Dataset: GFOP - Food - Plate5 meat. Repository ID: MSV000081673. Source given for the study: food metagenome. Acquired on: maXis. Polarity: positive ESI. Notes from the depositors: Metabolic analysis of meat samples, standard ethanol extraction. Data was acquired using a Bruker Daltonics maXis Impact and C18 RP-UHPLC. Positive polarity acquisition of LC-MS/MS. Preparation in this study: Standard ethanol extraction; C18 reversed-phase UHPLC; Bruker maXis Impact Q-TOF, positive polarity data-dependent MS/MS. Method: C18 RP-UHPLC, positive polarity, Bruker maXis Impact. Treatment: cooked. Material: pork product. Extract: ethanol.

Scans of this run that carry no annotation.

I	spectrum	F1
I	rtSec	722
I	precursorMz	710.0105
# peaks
309.285 = 1000
310.288 = 209
707.482 = 130
707.814 = 100
707.633 = 88
708.489 = 66
708.145 = 55
311.293 = 54
686.824 = 50
265.259 = 43
687.146 = 41
135.119 = 34
121.101 = 32
706.485 = 31
607.398 = 30

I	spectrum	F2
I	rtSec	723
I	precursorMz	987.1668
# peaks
987.168 = 1000
227.205 = 222
255.236 = 94
984.671 = 37
984.181 = 34
985.177 = 29
907.609 = 25
228.212 = 23
199.175 = 22
908.114 = 19
283.270 = 18
256.241 = 13
898.620 = 10
691.472 = 9

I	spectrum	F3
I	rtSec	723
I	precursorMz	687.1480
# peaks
687.151 = 1000
309.284 = 329
685.451 = 143
310.287 = 73
409.277 = 46
663.796 = 39
525.377 = 38
467.320 = 33
447.296 = 33
684.453 = 29
311.297 = 28
135.005 = 25
380.250 = 23

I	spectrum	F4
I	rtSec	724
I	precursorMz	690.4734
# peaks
690.475 = 1000
309.285 = 232
687.151 = 192
687.482 = 180
687.817 = 91
686.818 = 83
310.286 = 45
688.152 = 35
688.477 = 16
311.296 = 14
265.260 = 8

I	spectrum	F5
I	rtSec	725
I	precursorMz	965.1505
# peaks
965.151 = 1000
227.206 = 180
255.237 = 128
962.678 = 38
228.210 = 28
962.169 = 25
963.643 = 24
199.173 = 19
256.236 = 19
963.174 = 18
885.598 = 17
886.106 = 15
311.302 = 14
963.117 = 14
283.272 = 12
309.287 = 12
211.209 = 11
930.124 = 11

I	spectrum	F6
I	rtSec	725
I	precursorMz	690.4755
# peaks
690.476 = 1000
687.149 = 235
687.486 = 229
309.284 = 185
686.811 = 140
687.816 = 110
688.158 = 39
311.301 = 37
310.290 = 32
135.006 = 15
688.480 = 15
688.010 = 10

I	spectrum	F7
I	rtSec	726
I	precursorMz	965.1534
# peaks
965.152 = 1000
227.206 = 191
255.237 = 98
228.210 = 36
962.679 = 34
199.171 = 28
256.241 = 27
963.183 = 18
963.642 = 16
133.089 = 16
962.166 = 15
885.600 = 15
283.265 = 14
963.131 = 14
311.299 = 13
930.638 = 13
929.610 = 10
931.141 = 10

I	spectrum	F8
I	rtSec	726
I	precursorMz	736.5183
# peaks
736.518 = 1000
309.287 = 367
735.003 = 338
734.500 = 265
184.075 = 89
310.292 = 48

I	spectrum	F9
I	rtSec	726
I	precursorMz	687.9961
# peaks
309.284 = 1000
686.127 = 833
686.470 = 763
685.449 = 555
310.292 = 382
447.305 = 200
467.313 = 200
157.108 = 194
409.279 = 182

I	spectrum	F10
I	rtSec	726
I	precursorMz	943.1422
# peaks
943.139 = 1000
227.206 = 185
255.236 = 92
940.663 = 28
228.207 = 27
940.158 = 25
908.122 = 22
863.600 = 21
907.619 = 20
941.631 = 19
199.173 = 14
311.307 = 14
864.104 = 13
941.116 = 12
808.589 = 12
183.177 = 11
256.243 = 10
864.599 = 10

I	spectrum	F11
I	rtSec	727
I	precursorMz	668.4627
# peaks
668.462 = 1000
311.301 = 160
283.267 = 145
309.286 = 138
312.303 = 49
284.274 = 38
310.290 = 36
666.782 = 24
666.613 = 19
666.464 = 11
665.787 = 8

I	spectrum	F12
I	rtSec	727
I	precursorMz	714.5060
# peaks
714.503 = 1000
309.283 = 314
712.492 = 240
712.987 = 174
310.292 = 80
711.441 = 42
712.156 = 20
353.311 = 17
437.246 = 16
711.582 = 13

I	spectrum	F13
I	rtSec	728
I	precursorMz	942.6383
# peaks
942.637 = 1000
227.206 = 190
255.237 = 94
228.208 = 40
940.162 = 37
907.614 = 23
183.180 = 21
940.648 = 17
256.240 = 17
863.593 = 17
311.302 = 14
908.630 = 12
939.651 = 9
309.284 = 9
909.132 = 9

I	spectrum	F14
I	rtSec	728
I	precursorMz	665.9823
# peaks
283.269 = 1000
311.300 = 894
309.286 = 698
310.286 = 269
284.271 = 196
663.459 = 184
663.792 = 160
664.123 = 100
312.302 = 82

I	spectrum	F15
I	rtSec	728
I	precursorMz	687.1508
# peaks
687.152 = 1000
309.279 = 238
685.449 = 236
554.383 = 52
157.108 = 52
496.339 = 49
683.476 = 44
447.308 = 43
685.397 = 43

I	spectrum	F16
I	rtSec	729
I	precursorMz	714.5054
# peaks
714.506 = 1000
712.490 = 349
309.286 = 286
712.991 = 245
310.291 = 114
711.443 = 98
135.007 = 68
712.156 = 61
712.832 = 49
712.600 = 28

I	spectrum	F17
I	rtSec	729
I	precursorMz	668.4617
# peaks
668.464 = 1000
283.269 = 770
311.300 = 691
284.275 = 274
309.286 = 247
666.784 = 124
312.305 = 122
666.613 = 101
135.007 = 63
283.214 = 55

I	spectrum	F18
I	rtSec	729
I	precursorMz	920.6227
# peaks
920.622 = 1000
227.205 = 171
255.235 = 84
782.585 = 64
918.156 = 41
918.654 = 32
783.590 = 30
918.614 = 28
917.640 = 23
885.596 = 23
256.237 = 19
723.514 = 16
841.583 = 16
228.206 = 15
886.108 = 14
133.088 = 14
311.299 = 14
199.175 = 13

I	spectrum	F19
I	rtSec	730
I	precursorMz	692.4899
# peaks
692.490 = 1000
309.285 = 352
690.474 = 125
690.979 = 121
310.289 = 78
311.301 = 32
312.297 = 21

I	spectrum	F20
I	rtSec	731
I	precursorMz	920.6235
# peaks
920.623 = 1000
227.205 = 192
255.236 = 56
782.580 = 49
918.153 = 26
918.638 = 21
783.583 = 19
309.283 = 19
917.630 = 16
311.300 = 15
256.243 = 13
885.611 = 12
146.985 = 12
842.081 = 11
283.263 = 11
228.206 = 10
723.515 = 10
211.212 = 10

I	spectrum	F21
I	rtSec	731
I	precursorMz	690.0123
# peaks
309.284 = 1000
687.150 = 535
687.491 = 468
686.817 = 463
310.284 = 307
686.469 = 249
687.820 = 184

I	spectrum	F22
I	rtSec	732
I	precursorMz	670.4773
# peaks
670.476 = 1000
283.268 = 256
311.300 = 190
668.459 = 164
309.284 = 155
668.633 = 125
668.964 = 74
668.123 = 65
668.803 = 58
312.304 = 53
667.421 = 43
284.272 = 41
310.285 = 38
283.229 = 17
311.253 = 16

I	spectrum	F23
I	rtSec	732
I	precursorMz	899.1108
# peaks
899.112 = 1000
227.204 = 132
255.235 = 102
896.143 = 26
896.633 = 21
897.609 = 19
311.297 = 16
256.238 = 15
228.206 = 15
897.131 = 15
135.004 = 11
211.210 = 11

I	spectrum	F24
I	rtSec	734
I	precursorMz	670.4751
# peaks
670.476 = 1000
283.267 = 263
311.300 = 250
668.462 = 201
309.286 = 147
668.124 = 105
668.631 = 96
312.306 = 81
668.960 = 79
668.804 = 61
284.271 = 44
667.410 = 36
310.288 = 26
667.109 = 22
667.634 = 20
667.562 = 18
265.259 = 15
667.463 = 15

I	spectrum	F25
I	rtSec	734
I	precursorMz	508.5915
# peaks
508.590 = 1000
506.576 = 36
135.005 = 20

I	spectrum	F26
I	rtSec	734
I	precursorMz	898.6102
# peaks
898.608 = 1000
227.205 = 190
255.237 = 72
228.211 = 27
199.173 = 22
841.535 = 17
311.292 = 15
183.179 = 14
256.243 = 13
109.104 = 13
896.146 = 12
896.580 = 11

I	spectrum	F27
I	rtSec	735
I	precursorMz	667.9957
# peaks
283.268 = 1000
311.300 = 762
309.283 = 400
284.273 = 199
312.308 = 107
310.290 = 90
135.005 = 74
664.448 = 68
665.444 = 61

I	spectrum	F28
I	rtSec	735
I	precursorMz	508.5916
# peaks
508.592 = 1000
506.576 = 37
492.552 = 22
135.005 = 18
256.304 = 15

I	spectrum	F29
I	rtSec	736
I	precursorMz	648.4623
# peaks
648.461 = 1000
309.284 = 94
646.448 = 56
337.111 = 54
135.004 = 28
625.099 = 26
646.949 = 23
646.896 = 22

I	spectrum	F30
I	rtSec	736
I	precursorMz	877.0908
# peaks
877.095 = 1000
227.204 = 150
255.238 = 90
228.207 = 45
808.597 = 38
874.103 = 29
146.985 = 24
311.302 = 24
873.607 = 20
874.589 = 20
183.173 = 20
749.518 = 19
305.985 = 18
875.533 = 18
809.608 = 18
842.065 = 17

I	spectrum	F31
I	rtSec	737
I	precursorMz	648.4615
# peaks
648.462 = 1000
337.112 = 80
135.004 = 67
646.428 = 64
624.428 = 49
309.285 = 48
646.961 = 43

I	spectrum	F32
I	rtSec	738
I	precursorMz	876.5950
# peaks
876.591 = 1000
227.205 = 151
255.235 = 48
228.207 = 45
874.134 = 36
873.610 = 27
808.594 = 24
305.986 = 23
874.592 = 23
873.150 = 21
146.983 = 19
749.528 = 18
89.061 = 18
873.094 = 18
842.074 = 17

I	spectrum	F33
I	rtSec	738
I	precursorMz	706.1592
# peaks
706.161 = 1000
703.442 = 150
704.439 = 99
704.513 = 59
475.302 = 51
135.004 = 48

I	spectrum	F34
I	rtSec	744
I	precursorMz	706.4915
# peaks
706.496 = 1000
703.420 = 48
438.297 = 44
409.776 = 41
704.423 = 35
679.475 = 35
704.466 = 34
496.337 = 31
525.858 = 31
467.308 = 29

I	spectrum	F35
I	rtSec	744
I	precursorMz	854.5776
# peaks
854.579 = 1000
783.585 = 185
782.580 = 122
227.205 = 91
255.237 = 78
599.515 = 73
724.507 = 72
146.983 = 71
784.573 = 57
851.548 = 55
723.513 = 53
851.512 = 50
311.303 = 48
853.055 = 47
578.534 = 38
228.206 = 37

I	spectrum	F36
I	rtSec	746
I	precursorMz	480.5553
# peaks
480.557 = 1000
135.005 = 101
478.537 = 62

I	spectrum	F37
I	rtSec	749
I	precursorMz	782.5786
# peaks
782.577 = 1000
146.984 = 983
723.506 = 625
184.074 = 480
599.511 = 382
577.531 = 331
780.562 = 321
721.486 = 296
597.495 = 236
724.508 = 224
600.516 = 192
722.488 = 136
578.528 = 134
575.514 = 100
598.495 = 99
86.099 = 93
725.513 = 73
779.589 = 54

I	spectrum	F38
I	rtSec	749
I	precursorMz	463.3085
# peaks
463.312 = 1000
242.291 = 162
270.321 = 65
158.965 = 57

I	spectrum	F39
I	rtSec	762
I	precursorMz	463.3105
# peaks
463.308 = 1000
242.285 = 190

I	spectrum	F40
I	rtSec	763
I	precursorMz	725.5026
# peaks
725.500 = 1000
685.442 = 125
496.338 = 63
438.292 = 57
496.840 = 56
157.107 = 48

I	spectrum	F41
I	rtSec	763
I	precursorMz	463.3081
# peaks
463.305 = 1000
242.288 = 68
135.005 = 59

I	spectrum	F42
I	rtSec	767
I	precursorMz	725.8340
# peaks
725.834 = 1000
686.447 = 66
685.441 = 64
679.462 = 61
438.289 = 60
658.629 = 57
117.095 = 52
175.135 = 52
